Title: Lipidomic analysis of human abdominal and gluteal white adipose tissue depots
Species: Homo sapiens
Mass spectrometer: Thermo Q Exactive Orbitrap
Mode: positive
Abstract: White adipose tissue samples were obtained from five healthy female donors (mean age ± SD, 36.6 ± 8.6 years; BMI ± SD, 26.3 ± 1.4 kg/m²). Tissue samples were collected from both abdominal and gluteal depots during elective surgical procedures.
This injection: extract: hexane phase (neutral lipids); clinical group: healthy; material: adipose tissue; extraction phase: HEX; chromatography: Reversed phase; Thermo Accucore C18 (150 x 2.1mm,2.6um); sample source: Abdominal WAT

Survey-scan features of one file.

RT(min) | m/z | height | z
7.16 | 420.4057 | 3.8e5 | 1
7.16 | 403.3789 | 1.4e5 | -
7.16 | 281.2118 | 8.3e4 | -
7.16 | 301.9007 | 6.9e4 | -
7.16 | 391.8300 | 5.9e4 | -
7.21 | 307.8573 | 1.1e5 | -
7.21 | 272.2226 | 8.7e4 | -
7.21 | 257.1905 | 8.0e4 | -
7.21 | 518.3705 | 7.5e4 | -
7.21 | 598.5069 | 5.5e4 | -
7.25 | 510.3568 | 3.7e5 | 1
7.25 | 279.1807 | 7.5e4 | -
7.25 | 747.5362 | 6.7e4 | -
7.29 | 536.4331 | 1.2e5 | -
7.29 | 492.3676 | 1.1e5 | -
7.29 | 795.7274 | 7.1e4 | -
7.29 | 873.7755 | 6.8e4 | -
7.29 | 725.6134 | 6.0e4 | -
7.34 | 915.6698 | 1.2e6 | 1
7.34 | 537.3143 | 7.1e5 | -
7.34 | 582.3719 | 5.3e5 | -
7.34 | 447.3220 | 1.3e5 | -
7.34 | 469.3576 | 1.0e5 | -
7.34 | 910.7157 | 1.0e5 | -
7.34 | 441.8883 | 9.4e4 | -
7.34 | 931.6439 | 9.0e4 | -
7.34 | 554.4185 | 8.4e4 | -
7.34 | 371.3275 | 7.2e4 | -
7.34 | 261.1116 | 6.8e4 | -
7.38 | 366.3737 | 3.9e5 | -
7.38 | 859.6070 | 2.4e5 | -
7.38 | 376.3791 | 1.7e5 | -
7.38 | 289.1803 | 1.7e5 | -
7.38 | 469.2949 | 1.6e5 | -
7.38 | 359.3527 | 1.5e5 | -
7.38 | 505.3532 | 9.4e4 | -
7.38 | 645.4684 | 8.8e4 | -
7.38 | 712.6093 | 8.2e4 | -
7.38 | 325.2379 | 8.0e4 | -
7.38 | 689.4955 | 7.7e4 | -
7.38 | 270.2796 | 6.9e4 | -
7.43 | 377.3272 | 9.4e4 | -
7.43 | 362.2908 | 7.7e4 | -
7.47 | 915.7067 | 5.3e5 | 1
7.47 | 414.4314 | 3.1e5 | 1
7.47 | 767.6602 | 9.4e4 | -
7.47 | 478.8450 | 6.5e4 | -
7.47 | 497.4248 | 5.6e4 | -
7.52 | 448.3917 | 9.5e5 | 1
7.52 | 431.3528 | 5.0e5 | -
7.52 | 427.3791 | 3.0e5 | -
7.52 | 472.4376 | 1.7e5 | -
7.52 | 602.4289 | 6.3e4 | -
7.52 | 411.1725 | 5.7e4 | -
7.56 | 444.4060 | 2.1e5 | -
7.56 | 556.3654 | 1.5e5 | 1
7.56 | 464.8959 | 8.7e4 | -
7.56 | 341.2695 | 7.4e4 | -
7.56 | 308.2802 | 7.2e4 | -
7.56 | 496.5100 | 6.9e4 | -
7.56 | 332.2801 | 6.6e4 | -
7.56 | 476.3592 | 6.5e4 | -
7.56 | 429.2612 | 6.1e4 | -
7.60 | 425.3637 | 3.6e5 | 1
7.60 | 447.3806 | 2.0e5 | -
7.60 | 447.3155 | 1.7e5 | -
7.60 | 424.8979 | 1.5e5 | -
7.60 | 492.4431 | 9.9e4 | -
7.60 | 370.1292 | 7.8e4 | -
7.60 | 315.2537 | 7.4e4 | -
7.60 | 314.2778 | 6.5e4 | -
7.60 | 372.1668 | 6.2e4 | -
7.65 | 506.4218 | 1.3e6 | 1
7.65 | 915.6693 | 7.3e5 | 1
7.65 | 307.1909 | 4.5e5 | -
7.65 | 306.8523 | 1.7e5 | -
7.65 | 477.0979 | 8.3e4 | -
7.65 | 417.8038 | 8.3e4 | -
7.65 | 337.2358 | 6.8e4 | -
7.65 | 580.4180 | 6.0e4 | -
7.69 | 535.4007 | 2.7e5 | -
7.69 | 492.8853 | 9.1e4 | -
7.69 | 443.8333 | 6.8e4 | -
7.74 | 470.4210 | 1.5e5 | -
7.74 | 457.2731 | 1.2e5 | -
7.78 | 499.3197 | 6.9e5 | 1
7.78 | 372.1367 | 1.1e5 | -
7.78 | 513.4200 | 6.4e4 | -
7.78 | 641.8385 | 6.4e4 | -
7.82 | 644.4941 | 6.6e4 | -
7.82 | 463.3204 | 6.2e4 | -
7.82 | 660.4873 | 5.3e4 | -
7.87 | 540.4274 | 4.5e5 | 1
7.87 | 433.3661 | 3.0e5 | -
7.87 | 456.4421 | 1.9e5 | -
7.87 | 411.3842 | 1.7e5 | -
7.87 | 352.3579 | 1.1e5 | -
7.87 | 545.3825 | 9.5e4 | -
7.87 | 504.8610 | 6.8e4 | -
7.91 | 409.2726 | 6.5e4 | -
7.96 | 499.0802 | 7.4e4 | -
7.96 | 275.2011 | 6.5e4 | -
7.96 | 312.2258 | 6.5e4 | -
7.96 | 780.6715 | 6.4e4 | -
7.96 | 747.5362 | 6.3e4 | -
8.00 | 372.0667 | 7.2e4 | -
8.00 | 698.5939 | 6.4e4 | -
8.00 | 510.3915 | 6.2e4 | -
8.00 | 482.8559 | 5.7e4 | -
8.00 | 257.1001 | 5.6e4 | -
8.05 | 850.2530 | 1.0e6 | 1
8.05 | 355.2849 | 8.2e5 | 1
8.05 | 694.4610 | 6.1e5 | -
8.05 | 530.4427 | 3.3e5 | 1
8.05 | 546.4895 | 1.9e5 | 1
8.05 | 558.4743 | 1.0e5 | -
8.05 | 911.6608 | 7.9e4 | -
8.05 | 337.2743 | 5.9e4 | -
8.05 | 470.3516 | 5.7e4 | -
8.05 | 429.1231 | 5.6e4 | -
8.09 | 328.2572 | 9.6e4 | -
8.09 | 594.4468 | 7.8e4 | -
8.09 | 261.1117 | 7.5e4 | -
8.13 | 626.2170 | 1.5e6 | 1
8.13 | 483.8433 | 8.6e4 | -
8.13 | 888.7663 | 6.7e4 | -
8.13 | 259.9163 | 5.3e4 | -
8.18 | 467.3180 | 2.4e5 | -
8.18 | 475.3798 | 2.4e5 | -
8.18 | 371.1021 | 1.1e5 | -
8.18 | 474.3438 | 6.6e4 | -
8.18 | 513.3368 | 6.0e4 | -
8.22 | 497.3618 | 2.7e5 | 1
8.22 | 520.4373 | 1.4e5 | -
8.22 | 328.3581 | 7.8e4 | -
8.22 | 836.7349 | 6.7e4 | -
8.27 | 447.3840 | 2.5e5 | -
8.27 | 290.8671 | 1.3e5 | -
8.27 | 494.8308 | 6.3e4 | -
8.27 | 638.4731 | 6.3e4 | -
8.27 | 513.4197 | 6.0e4 | -
8.31 | 319.2849 | 8.2e4 | -
8.31 | 726.0240 | 7.9e4 | -
8.31 | 412.8541 | 6.9e4 | -
8.36 | 553.3916 | 1.7e6 | 1
8.36 | 576.4672 | 3.9e5 | 1
8.36 | 427.3583 | 2.4e5 | -
8.36 | 569.3651 | 2.4e5 | 1
8.40 | 450.3476 | 5.2e5 | 1
8.40 | 428.3657 | 3.7e5 | -
8.40 | 569.3865 | 3.5e5 | 1
8.40 | 564.4307 | 2.8e5 | 1
8.40 | 592.4615 | 8.2e4 | -
8.40 | 585.3602 | 7.6e4 | -
8.40 | 257.1000 | 7.1e4 | -
8.40 | 295.1910 | 7.0e4 | -
8.44 | 955.7593 | 1.7e6 | 1
8.44 | 933.7770 | 8.8e5 | 1
8.44 | 978.8349 | 2.2e5 | -
8.44 | 1192.8054 | 1.7e5 | -
8.44 | 481.2851 | 6.8e4 | -
8.44 | 341.2329 | 6.1e4 | -
8.49 | 598.5071 | 6.7e4 | -
8.53 | 513.3887 | 7.0e4 | -
8.53 | 725.6133 | 6.6e4 | -
8.53 | 362.2909 | 5.9e4 | -
8.53 | 476.3593 | 5.9e4 | -
8.53 | 873.7772 | 5.8e4 | -
8.58 | 395.3319 | 4.1e5 | 1
8.58 | 494.5672 | 1.6e5 | -
8.58 | 603.5358 | 6.1e4 | -
8.62 | 262.8886 | 6.5e4 | -
8.76 | 409.3111 | 2.4e5 | -
8.76 | 417.3469 | 7.6e4 | -
8.80 | 422.3428 | 3.5e5 | -
8.80 | 511.3780 | 8.3e4 | -
8.80 | 317.1157 | 7.2e4 | -
8.80 | 261.2219 | 6.8e4 | -
8.89 | 371.2802 | 7.1e4 | -
8.89 | 510.3918 | 6.9e4 | -
8.89 | 429.2614 | 6.9e4 | -
8.89 | 479.3745 | 6.5e4 | -
8.89 | 518.3707 | 6.2e4 | -
8.94 | 438.3482 | 7.9e5 | 1
8.94 | 430.3773 | 6.9e5 | 1
8.94 | 416.3647 | 5.2e5 | 1
8.94 | 469.3668 | 4.5e5 | 1
8.94 | 424.2036 | 5.4e4 | -
8.98 | 780.6356 | 5.6e4 | -
8.98 | 429.1230 | 5.4e4 | -
8.98 | 371.3277 | 5.4e4 | -
9.02 | 383.3317 | 1.1e5 | -
9.07 | 924.2723 | 6.8e5 | 1
9.07 | 607.3928 | 3.3e5 | -
9.07 | 866.7800 | 6.3e4 | -
9.07 | 439.8731 | 5.6e4 | -
9.07 | 546.8328 | 5.5e4 | -
9.11 | 532.3861 | 7.0e4 | -
9.11 | 458.3488 | 6.9e4 | -
9.16 | 586.4393 | 3.5e5 | -
9.16 | 631.4966 | 1.2e5 | -
9.16 | 514.8781 | 7.1e4 | -
9.25 | 640.5888 | 2.9e5 | 1
9.25 | 916.7981 | 7.1e4 | -
9.25 | 513.4196 | 6.9e4 | -
9.29 | 565.3878 | 1.6e6 | 1
9.29 | 715.4474 | 2.6e5 | -
9.29 | 558.4742 | 2.2e5 | -
9.29 | 752.6050 | 7.0e4 | -
9.29 | 328.3216 | 6.4e4 | -
9.29 | 490.8706 | 5.5e4 | -
9.34 | 547.4008 | 7.1e5 | 1
9.34 | 647.4237 | 5.9e5 | 1
9.34 | 569.3827 | 4.9e5 | -
9.34 | 738.5236 | 3.8e5 | -
9.34 | 710.4922 | 3.1e5 | -
9.34 | 383.3163 | 2.1e5 | -
9.34 | 592.4587 | 1.8e5 | -
9.34 | 586.5058 | 7.5e4 | -
9.34 | 373.9005 | 6.1e4 | -
9.34 | 483.8434 | 6.1e4 | -
9.38 | 700.2357 | 1.4e6 | 1
9.38 | 328.0821 | 1.0e5 | -
9.38 | 371.1020 | 7.9e4 | -
9.38 | 342.3738 | 7.4e4 | -
9.38 | 322.1867 | 6.1e4 | -
9.42 | 554.4792 | 4.4e5 | -
9.42 | 559.4346 | 3.1e5 | -
9.42 | 469.3939 | 6.6e4 | -
9.42 | 726.0237 | 6.6e4 | -
9.42 | 369.2642 | 5.9e4 | -
9.47 | 536.1669 | 1.3e6 | 1
9.47 | 485.3614 | 2.7e5 | 1
9.47 | 270.2798 | 8.7e4 | -
9.47 | 337.2742 | 7.6e4 | -
9.47 | 259.9162 | 7.3e4 | -
9.47 | 782.6510 | 6.6e4 | -
9.47 | 363.2287 | 6.5e4 | -
9.47 | 315.2730 | 5.9e4 | -
9.51 | 445.3687 | 1.8e6 | 1
9.51 | 468.3376 | 1.3e6 | 1
9.51 | 493.3901 | 3.6e5 | -
9.51 | 493.1233 | 9.6e4 | -
9.51 | 370.1292 | 8.3e4 | -
9.51 | 476.3089 | 8.1e4 | -
9.51 | 503.4127 | 8.0e4 | -
9.51 | 474.3436 | 6.1e4 | -
9.51 | 401.2182 | 6.0e4 | -
9.51 | 363.1724 | 5.9e4 | -
9.56 | 607.3925 | 4.9e5 | -
9.56 | 905.7661 | 8.0e4 | -
9.56 | 780.6712 | 7.1e4 | -
9.56 | 615.4887 | 6.4e4 | -
9.56 | 754.6550 | 6.4e4 | -
9.60 | 416.3747 | 1.6e5 | -
9.60 | 287.2418 | 6.2e4 | -
9.65 | 460.3350 | 3.7e5 | -
9.65 | 478.8451 | 7.6e4 | -
9.69 | 505.8647 | 1.3e5 | -
9.69 | 624.5213 | 1.2e5 | -
9.73 | 331.0028 | 1.4e5 | -
9.73 | 562.4843 | 1.1e5 | -
9.78 | 436.8718 | 1.1e5 | -
9.78 | 540.4105 | 9.4e4 | -
9.78 | 261.1118 | 7.7e4 | -
9.78 | 598.5066 | 6.8e4 | -
9.78 | 532.8831 | 6.1e4 | -
9.78 | 376.2706 | 5.5e4 | -
9.82 | 536.5055 | 3.3e5 | -
9.82 | 907.7787 | 8.4e4 | -
9.82 | 504.8609 | 8.1e4 | -
9.82 | 836.7349 | 7.1e4 | -
9.82 | 642.4732 | 6.6e4 | -
9.87 | 606.5107 | 1.9e5 | -
9.87 | 585.4510 | 8.5e4 | -
9.87 | 362.2909 | 6.5e4 | -
9.91 | 539.4087 | 2.5e5 | -
9.91 | 580.4952 | 1.6e5 | -
9.91 | 494.8309 | 6.2e4 | -
9.91 | 726.0236 | 6.0e4 | -
9.96 | 522.5987 | 2.6e5 | 1
9.96 | 647.4240 | 1.6e5 | -
9.96 | 664.4531 | 1.0e5 | -
9.96 | 692.4820 | 9.6e4 | -
9.96 | 655.5718 | 9.3e4 | -
9.96 | 758.5723 | 8.8e4 | -
9.96 | 251.0007 | 7.4e4 | -
9.96 | 919.8172 | 7.3e4 | -
9.96 | 780.6709 | 6.8e4 | -
9.96 | 385.1548 | 6.2e4 | -
9.96 | 314.2778 | 5.9e4 | -
9.96 | 439.8729 | 5.6e4 | -
9.96 | 472.3644 | 5.5e4 | -
10.00 | 618.3497 | 1.0e5 | -
10.00 | 611.5462 | 7.7e4 | -
10.00 | 453.8626 | 7.2e4 | -
10.00 | 402.3587 | 5.7e4 | -
10.00 | 359.8596 | 5.1e4 | -
10.05 | 998.2910 | 5.7e5 | 1
10.05 | 552.4330 | 9.0e4 | -
10.05 | 651.8680 | 7.5e4 | -
10.05 | 304.1550 | 7.4e4 | -
10.05 | 702.8651 | 6.2e4 | -
10.05 | 514.8778 | 6.0e4 | -
10.05 | 386.8787 | 5.0e4 | -
10.09 | 725.6133 | 5.6e4 | -
10.13 | 866.7790 | 5.9e4 | -
10.13 | 258.2071 | 5.9e4 | -
10.18 | 301.1417 | 6.5e5 | 1
10.18 | 368.8834 | 2.0e5 | -
10.18 | 519.4400 | 1.8e5 | 1
10.18 | 417.3468 | 6.7e4 | -
10.22 | 335.1260 | 5.0e5 | 1
10.22 | 531.4871 | 1.7e5 | -
10.22 | 476.3592 | 7.0e4 | -
10.22 | 378.9014 | 5.9e4 | -
10.27 | 509.5058 | 4.0e5 | 1
10.27 | 521.3195 | 2.7e5 | -
10.27 | 554.4282 | 1.5e5 | -
10.27 | 422.8827 | 9.4e4 | -
10.31 | 634.8776 | 9.5e4 | -
10.31 | 641.8391 | 7.7e4 | -
10.31 | 374.0638 | 6.0e4 | -
10.36 | 518.4581 | 9.1e5 | 1
10.36 | 473.4001 | 9.0e5 | 1
10.36 | 531.4422 | 6.0e5 | 1
10.36 | 365.2783 | 1.2e5 | -
10.36 | 477.0978 | 1.1e5 | -
10.36 | 514.4848 | 1.1e5 | -
10.36 | 511.3563 | 1.1e5 | -
10.36 | 497.4579 | 1.0e5 | -
10.36 | 294.2411 | 9.7e4 | -
10.36 | 415.1067 | 9.1e4 | -
10.36 | 906.8464 | 8.1e4 | -
10.36 | 272.9451 | 7.9e4 | -
10.36 | 448.3878 | 7.6e4 | -
10.40 | 369.3524 | 1.5e6 | 1
10.40 | 357.1477 | 8.5e5 | 1
10.40 | 371.1634 | 7.0e5 | 1
10.40 | 780.6361 | 4.6e5 | 1
10.40 | 672.5435 | 4.2e5 | 1
10.40 | 343.1321 | 3.4e5 | -
10.40 | 580.4952 | 3.1e5 | -
10.40 | 385.1791 | 3.0e5 | -
10.40 | 904.8323 | 2.8e5 | -
10.40 | 642.5325 | 1.9e5 | -
10.40 | 585.4509 | 1.6e5 | -
10.40 | 294.9396 | 1.6e5 | -
10.40 | 879.8199 | 1.4e5 | -
10.40 | 511.4739 | 1.4e5 | -
10.40 | 798.6463 | 1.4e5 | -
10.40 | 686.5574 | 1.4e5 | -
10.40 | 544.4231 | 1.2e5 | -
10.40 | 901.8067 | 1.1e5 | -
10.40 | 736.6102 | 1.1e5 | -
10.40 | 950.8038 | 1.0e5 | -
10.40 | 904.7633 | 1.0e5 | -
10.40 | 573.8510 | 9.8e4 | -
10.40 | 259.1331 | 9.6e4 | -
10.40 | 429.1229 | 8.4e4 | -
10.40 | 411.1200 | 8.1e4 | -
10.40 | 342.2281 | 7.8e4 | -
10.40 | 456.1418 | 7.6e4 | -
10.40 | 301.9009 | 7.4e4 | -
10.40 | 698.5941 | 6.6e4 | -
10.40 | 888.7661 | 6.1e4 | -
10.44 | 662.5015 | 3.0e5 | -
10.44 | 632.5274 | 2.7e5 | -
10.44 | 546.4884 | 2.2e5 | -
10.44 | 528.5000 | 1.5e5 | -
10.44 | 606.5109 | 1.4e5 | -
10.44 | 477.3935 | 7.6e4 | -
10.44 | 454.8665 | 6.9e4 | -
10.44 | 412.8541 | 6.7e4 | -
10.44 | 314.2778 | 5.8e4 | -
10.49 | 774.2533 | 1.2e6 | 1
10.49 | 554.5154 | 2.7e5 | -
10.49 | 576.4981 | 2.6e5 | -
10.49 | 447.3842 | 2.4e5 | -
10.49 | 533.4556 | 1.9e5 | -
10.49 | 881.7600 | 1.2e5 | -
10.53 | 561.4500 | 1.1e6 | -
10.53 | 556.4941 | 1.0e6 | 1
10.53 | 577.4441 | 9.0e5 | 1
10.53 | 754.6195 | 2.1e5 | -
10.53 | 373.2957 | 1.0e5 | -
10.58 | 722.5303 | 1.3e6 | -
10.58 | 663.5303 | 8.7e5 | -
10.58 | 551.2974 | 4.6e5 | -
10.58 | 835.5244 | 4.3e5 | 1
10.58 | 563.4673 | 3.3e5 | -
10.58 | 751.5545 | 1.9e5 | -
10.62 | 736.5432 | 1.5e6 | 1
10.62 | 753.4242 | 1.5e6 | 1
10.62 | 752.5378 | 1.1e6 | 1
10.62 | 731.4921 | 8.8e5 | 1
10.62 | 721.5078 | 7.4e5 | -
10.62 | 770.4151 | 5.9e5 | -
10.62 | 706.4946 | 5.3e5 | 1
10.62 | 821.4093 | 5.2e5 | 1
